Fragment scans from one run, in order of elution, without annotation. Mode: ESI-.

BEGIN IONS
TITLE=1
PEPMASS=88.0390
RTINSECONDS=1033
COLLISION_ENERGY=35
51.3206 9
64.1660 7
75.1082 7
88.0391 100
END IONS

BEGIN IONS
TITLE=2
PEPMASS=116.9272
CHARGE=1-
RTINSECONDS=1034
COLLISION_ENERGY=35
59.0126 1
64.0952 1
73.0283 6
90.0086 3
99.0074 1
99.9245 19
116.9273 100
END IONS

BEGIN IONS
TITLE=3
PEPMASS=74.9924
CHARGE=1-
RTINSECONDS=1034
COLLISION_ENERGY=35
74.9925 100
END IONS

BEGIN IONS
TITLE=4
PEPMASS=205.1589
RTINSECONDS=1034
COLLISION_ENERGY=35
72.9166 1
74.9925 5
76.9902 1
136.9391 1
148.9608 1
152.9168 1
189.1276 1
198.9911 1
205.1592 100
END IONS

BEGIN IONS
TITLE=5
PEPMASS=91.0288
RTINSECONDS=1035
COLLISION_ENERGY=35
50.0024 22
59.9660 12
74.9895 100
91.0289 87
END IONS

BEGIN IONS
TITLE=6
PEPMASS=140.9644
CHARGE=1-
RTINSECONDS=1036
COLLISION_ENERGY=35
63.9612 6
74.9925 100
140.9649 3
END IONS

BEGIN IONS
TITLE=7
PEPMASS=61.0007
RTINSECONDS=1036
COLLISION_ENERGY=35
60.9918 100
END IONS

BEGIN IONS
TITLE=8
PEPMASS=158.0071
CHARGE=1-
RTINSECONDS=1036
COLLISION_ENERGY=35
74.9924 4
75.9932 2
78.9176 6
80.9678 5
81.9757 6
90.9699 2
92.0492 68
93.0525 2
94.0560 2
118.9408 4
131.0351 3
134.9806 8
158.0073 100
END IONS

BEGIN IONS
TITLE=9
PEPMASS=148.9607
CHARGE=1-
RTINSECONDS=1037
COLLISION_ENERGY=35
74.9925 59
75.9933 2
106.0397 2
148.9608 100
END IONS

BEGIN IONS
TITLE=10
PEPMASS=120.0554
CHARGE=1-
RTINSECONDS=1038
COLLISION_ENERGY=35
52.0126 3
54.9840 3
80.9386 2
94.9917 9
110.8701 3
120.0555 100
END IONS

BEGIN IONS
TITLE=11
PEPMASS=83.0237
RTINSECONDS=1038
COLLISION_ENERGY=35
65.0133 1
65.9971 1
72.9283 1
83.0238 100
END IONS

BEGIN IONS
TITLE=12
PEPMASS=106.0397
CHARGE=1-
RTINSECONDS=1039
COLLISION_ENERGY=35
59.9953 1
64.0180 11
65.0133 16
79.0288 1
106.0398 100
END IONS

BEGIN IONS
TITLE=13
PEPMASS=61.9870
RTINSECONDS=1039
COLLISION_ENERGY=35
60.9919 1
61.9871 100
61.9951 34
END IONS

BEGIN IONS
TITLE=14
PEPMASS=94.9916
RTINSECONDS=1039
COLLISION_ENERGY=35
76.9688 100
94.9917 19
END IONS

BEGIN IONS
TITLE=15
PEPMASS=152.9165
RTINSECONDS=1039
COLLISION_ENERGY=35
74.9924 2
78.9578 10
134.9594 1
152.9165 100
END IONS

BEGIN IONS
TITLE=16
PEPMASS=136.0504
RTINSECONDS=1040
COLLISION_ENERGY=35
65.0132 10
78.9577 100
79.9562 11
83.9881 9
86.9206 9
96.0317 17
111.9586 11
118.0397 14
136.0504 34
END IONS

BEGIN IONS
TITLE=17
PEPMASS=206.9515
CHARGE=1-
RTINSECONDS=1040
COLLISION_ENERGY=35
74.9925 2
126.9038 1
132.9832 6
136.9386 1
148.9610 1
161.1600 1
181.8291 1
206.9517 100
END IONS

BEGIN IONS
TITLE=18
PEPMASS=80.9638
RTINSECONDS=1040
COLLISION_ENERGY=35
64.0180 2
65.0132 8
78.9577 1
80.9639 100
END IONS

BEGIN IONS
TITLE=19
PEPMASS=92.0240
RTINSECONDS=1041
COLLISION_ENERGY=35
50.0024 9
65.0132 100
75.9810 4
75.9890 6
92.0240 73
END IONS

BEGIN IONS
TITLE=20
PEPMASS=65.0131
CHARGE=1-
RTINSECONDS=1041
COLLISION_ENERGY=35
64.0054 2
64.9690 1
65.0132 100
END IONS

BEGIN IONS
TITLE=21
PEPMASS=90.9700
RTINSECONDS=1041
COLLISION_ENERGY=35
50.0024 3
50.0719 1
59.9660 1
61.8912 1
74.9895 8
90.9700 100
END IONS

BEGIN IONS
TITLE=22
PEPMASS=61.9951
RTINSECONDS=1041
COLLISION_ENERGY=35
60.9919 1
61.9871 100
61.9951 35
END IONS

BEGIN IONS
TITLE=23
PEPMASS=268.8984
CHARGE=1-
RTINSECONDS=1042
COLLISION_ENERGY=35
66.9374 1
66.9553 1
72.0282 1
74.9924 2
136.9389 4
152.9169 1
157.0648 1
182.1944 1
194.9297 4
210.9076 3
229.9324 1
242.9229 4
245.0387 1
251.9106 3
255.8878 3
255.9151 2
263.2443 1
268.8984 100
END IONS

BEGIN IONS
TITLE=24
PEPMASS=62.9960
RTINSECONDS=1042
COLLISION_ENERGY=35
62.9961 100
END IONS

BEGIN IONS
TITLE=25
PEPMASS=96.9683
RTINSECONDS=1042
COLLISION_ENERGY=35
78.9577 100
79.9561 71
END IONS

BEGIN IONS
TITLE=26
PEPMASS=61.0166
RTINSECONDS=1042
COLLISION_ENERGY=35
60.9918 100
END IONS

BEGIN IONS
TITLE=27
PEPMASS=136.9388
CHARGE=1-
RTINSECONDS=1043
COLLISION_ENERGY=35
78.9578 6
93.0333 1
136.9389 100
END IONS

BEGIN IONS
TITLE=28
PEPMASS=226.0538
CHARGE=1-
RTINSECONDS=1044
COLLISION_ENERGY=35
57.0333 84
63.9611 4
64.0457 2
64.9689 3
74.9924 7
75.9366 3
92.0493 10
141.0004 24
152.9167 10
156.0114 100
226.0537 64
END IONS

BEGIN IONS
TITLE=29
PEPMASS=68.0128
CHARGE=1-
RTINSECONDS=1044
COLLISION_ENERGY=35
50.0024 36
50.0764 1
65.9973 3
68.0129 100
END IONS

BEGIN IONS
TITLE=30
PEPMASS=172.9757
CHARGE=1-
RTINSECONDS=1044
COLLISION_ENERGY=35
65.0133 3
67.0290 2
74.9925 45
90.9701 28
111.0804 3
119.0238 3
132.0556 7
132.9832 100
133.9839 2
146.0348 5
154.9468 15
154.9588 22
172.9760 87
END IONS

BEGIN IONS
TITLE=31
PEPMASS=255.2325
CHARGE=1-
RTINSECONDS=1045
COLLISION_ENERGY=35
74.9925 2
78.9576 1
136.9387 1
138.9352 1
148.9608 1
214.9331 1
215.9432 1
220.0728 1
220.0849 2
228.9329 1
229.9431 1
236.7882 1
255.2326 100
END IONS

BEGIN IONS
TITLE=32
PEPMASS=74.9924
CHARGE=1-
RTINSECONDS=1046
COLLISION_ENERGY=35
74.9925 100
END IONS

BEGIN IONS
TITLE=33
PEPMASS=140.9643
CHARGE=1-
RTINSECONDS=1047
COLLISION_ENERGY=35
63.9612 6
74.9925 100
75.9933 2
END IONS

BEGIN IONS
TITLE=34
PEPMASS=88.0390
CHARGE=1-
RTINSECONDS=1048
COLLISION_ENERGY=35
52.1825 9
55.1265 8
58.9216 7
61.5056 7
66.8217 7
69.5801 6
72.7141 9
88.0391 100
END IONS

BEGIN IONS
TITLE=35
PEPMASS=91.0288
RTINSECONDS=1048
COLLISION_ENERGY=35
50.0023 23
54.8983 7
59.9660 8
74.9894 100
75.9609 8
91.0288 81
END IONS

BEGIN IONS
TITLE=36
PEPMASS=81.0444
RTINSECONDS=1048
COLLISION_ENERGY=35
55.9672 1
64.0180 5
65.0132 16
81.0445 100
END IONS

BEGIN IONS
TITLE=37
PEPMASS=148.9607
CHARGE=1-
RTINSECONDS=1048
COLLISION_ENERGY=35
74.9925 57
75.9933 2
90.9700 1
106.0396 1
148.9608 100
END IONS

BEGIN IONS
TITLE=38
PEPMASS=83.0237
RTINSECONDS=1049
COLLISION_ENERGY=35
65.0131 1
66.9579 1
69.8783 1
69.8985 1
72.9512 1
77.0036 1
83.0238 100
END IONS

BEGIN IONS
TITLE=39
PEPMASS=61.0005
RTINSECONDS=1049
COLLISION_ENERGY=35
60.9918 100
END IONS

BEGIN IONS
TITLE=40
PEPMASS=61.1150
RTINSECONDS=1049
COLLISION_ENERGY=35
60.9918 100
END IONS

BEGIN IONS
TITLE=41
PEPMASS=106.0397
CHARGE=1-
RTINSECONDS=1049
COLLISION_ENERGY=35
59.9953 1
64.0180 12
65.0133 15
79.0289 1
102.9220 1
106.0398 100
END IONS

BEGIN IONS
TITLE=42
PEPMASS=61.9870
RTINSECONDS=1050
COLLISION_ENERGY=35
60.9919 1
61.9871 100
61.9952 35
END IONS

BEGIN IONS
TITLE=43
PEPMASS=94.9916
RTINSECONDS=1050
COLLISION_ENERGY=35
76.9688 100
94.9917 21
END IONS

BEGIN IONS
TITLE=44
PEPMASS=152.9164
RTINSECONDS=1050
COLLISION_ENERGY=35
74.9925 2
78.9577 11
134.9593 1
152.9165 100
END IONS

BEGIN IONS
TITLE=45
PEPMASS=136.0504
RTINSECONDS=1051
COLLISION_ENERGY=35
65.0132 12
72.9857 10
78.9577 100
118.0398 12
136.0506 37
END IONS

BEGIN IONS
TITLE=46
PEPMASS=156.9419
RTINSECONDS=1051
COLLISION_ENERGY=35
65.0133 4
74.9925 14
78.9720 4
79.9799 5
90.9701 100
92.0493 8
93.0526 52
115.0289 3
130.0399 10
133.9841 4
156.9435 6
END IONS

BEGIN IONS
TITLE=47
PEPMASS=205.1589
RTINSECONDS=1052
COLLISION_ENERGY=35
74.9925 6
136.9393 1
138.9133 1
148.9604 1
178.0620 1
188.0564 1
189.1277 1
205.1591 100
END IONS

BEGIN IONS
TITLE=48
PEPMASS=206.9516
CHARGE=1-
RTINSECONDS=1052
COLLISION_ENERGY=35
74.9924 1
126.9040 1
132.9832 7
148.9607 1
203.8280 1
206.9517 100
END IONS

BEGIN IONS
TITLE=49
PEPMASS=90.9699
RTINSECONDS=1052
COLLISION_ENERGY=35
50.0023 2
61.9534 1
74.9894 9
75.0205 1
90.9700 100
END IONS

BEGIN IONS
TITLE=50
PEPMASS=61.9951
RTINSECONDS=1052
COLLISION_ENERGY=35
60.9919 1
61.9871 100
61.9951 36
END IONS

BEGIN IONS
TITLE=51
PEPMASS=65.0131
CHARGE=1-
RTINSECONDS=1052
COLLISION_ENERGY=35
64.0054 1
64.9689 2
65.0132 100
END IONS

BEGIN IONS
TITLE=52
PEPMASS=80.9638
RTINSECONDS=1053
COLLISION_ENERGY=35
64.0180 2
65.0132 10
78.9578 1
80.9639 100
END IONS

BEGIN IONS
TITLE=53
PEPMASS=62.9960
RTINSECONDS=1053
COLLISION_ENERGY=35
60.9918 1
62.9961 100
END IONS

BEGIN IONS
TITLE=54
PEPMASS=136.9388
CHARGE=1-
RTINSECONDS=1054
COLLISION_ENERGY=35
78.9578 6
136.9390 100
END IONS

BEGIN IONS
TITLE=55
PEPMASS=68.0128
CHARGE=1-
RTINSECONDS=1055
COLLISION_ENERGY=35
50.0024 38
52.9220 1
58.0249 1
62.0211 1
65.9972 3
68.0129 100
END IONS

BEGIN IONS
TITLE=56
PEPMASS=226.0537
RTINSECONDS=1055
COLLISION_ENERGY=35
57.0333 84
64.9691 4
74.9925 7
92.0493 9
93.0334 4
141.0005 21
152.9163 11
156.0114 100
199.0620 2
226.0538 51
END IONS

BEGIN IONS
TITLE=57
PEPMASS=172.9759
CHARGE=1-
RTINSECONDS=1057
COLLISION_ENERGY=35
65.0132 5
74.9925 45
90.9700 26
91.0288 4
106.0397 2
119.0239 4
130.0401 3
132.0555 14
132.9832 100
133.9839 4
146.0349 6
146.0715 3
154.9465 13
154.9586 19
172.9760 87
END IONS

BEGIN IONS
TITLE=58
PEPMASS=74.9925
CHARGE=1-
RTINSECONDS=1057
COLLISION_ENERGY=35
74.9925 100
END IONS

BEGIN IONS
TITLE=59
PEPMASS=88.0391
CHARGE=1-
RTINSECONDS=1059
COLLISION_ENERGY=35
53.1053 7
55.4588 7
66.2277 7
70.8336 6
72.6276 7
80.3116 8
85.7085 9
88.0391 100
END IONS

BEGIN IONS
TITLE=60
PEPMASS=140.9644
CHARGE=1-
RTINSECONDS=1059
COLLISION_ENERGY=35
63.9613 6
74.9926 100
140.9645 2
END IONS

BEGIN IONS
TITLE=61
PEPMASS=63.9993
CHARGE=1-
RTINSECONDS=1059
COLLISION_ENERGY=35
50.0623 3
56.0522 3
60.0501 2
61.7004 3
63.9994 100
END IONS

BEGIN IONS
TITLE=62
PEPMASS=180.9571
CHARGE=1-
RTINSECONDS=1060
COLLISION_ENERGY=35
52.9188 3
55.9190 2
74.9925 100
93.0333 3
106.0074 2
134.8258 2
140.9325 3
140.9645 46
154.0397 3
158.9753 16
180.9569 5
END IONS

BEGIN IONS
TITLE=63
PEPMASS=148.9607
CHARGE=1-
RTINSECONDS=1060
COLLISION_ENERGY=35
74.9925 58
90.9700 1
106.0397 2
148.9608 100
END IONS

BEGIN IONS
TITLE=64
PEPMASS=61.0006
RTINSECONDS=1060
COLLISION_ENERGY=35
60.9918 100
END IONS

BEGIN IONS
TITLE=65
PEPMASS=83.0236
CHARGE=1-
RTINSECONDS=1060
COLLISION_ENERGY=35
65.0133 2
65.9972 1
83.0238 100
END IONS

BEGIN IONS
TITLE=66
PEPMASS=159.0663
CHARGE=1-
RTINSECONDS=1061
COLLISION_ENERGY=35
65.0133 31
74.9925 66
76.9900 19
78.9176 100
78.9576 8
90.9700 11
91.0290 7
92.9660 7
93.0525 21
97.0645 5
106.0398 53
115.0750 8
118.0397 19
118.9408 62
119.0474 9
132.0556 29
136.9513 16
159.0667 43
END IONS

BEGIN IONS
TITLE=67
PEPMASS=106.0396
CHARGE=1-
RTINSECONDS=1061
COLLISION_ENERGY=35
59.9953 1
64.0180 12
65.0132 15
74.9750 1
82.0451 1
92.8789 1
106.0398 100
END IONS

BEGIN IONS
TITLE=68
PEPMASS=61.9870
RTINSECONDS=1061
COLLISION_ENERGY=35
60.9918 1
61.9871 100
61.9951 35
END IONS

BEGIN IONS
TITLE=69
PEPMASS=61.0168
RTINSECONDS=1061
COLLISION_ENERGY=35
60.9918 100
END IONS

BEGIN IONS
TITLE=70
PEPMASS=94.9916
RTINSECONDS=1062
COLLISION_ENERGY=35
76.9687 100
94.9917 22
END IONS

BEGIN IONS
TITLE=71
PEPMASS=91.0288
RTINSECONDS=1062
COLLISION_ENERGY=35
50.0024 24
57.9040 3
59.9661 3
64.0180 4
68.0001 4
73.9228 4
74.9895 44
91.0289 100
END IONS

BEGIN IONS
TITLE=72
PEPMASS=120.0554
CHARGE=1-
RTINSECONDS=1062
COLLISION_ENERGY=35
61.9871 2
65.0132 3
79.0288 6
94.9919 9
120.0555 100
END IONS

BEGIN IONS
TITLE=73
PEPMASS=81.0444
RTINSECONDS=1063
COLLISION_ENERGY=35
64.0180 4
65.0133 14
72.9311 1
81.0445 100
END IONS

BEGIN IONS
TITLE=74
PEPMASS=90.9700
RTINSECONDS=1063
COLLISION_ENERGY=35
50.0024 2
55.0806 1
64.0181 1
65.0287 1
74.9895 7
90.9700 100
END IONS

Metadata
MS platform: Q Exactive
Setting: Puget Sound seawater, 8 m depth, summer
Dose: 90 nM
Method: HILIC negative mode DDA
Treatment: 13C7,15N-labelled homarine
Latitude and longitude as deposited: 48.15 N, 123.01 W
Time: 96 hours
Material: marine particulate matter on filter
Dataset: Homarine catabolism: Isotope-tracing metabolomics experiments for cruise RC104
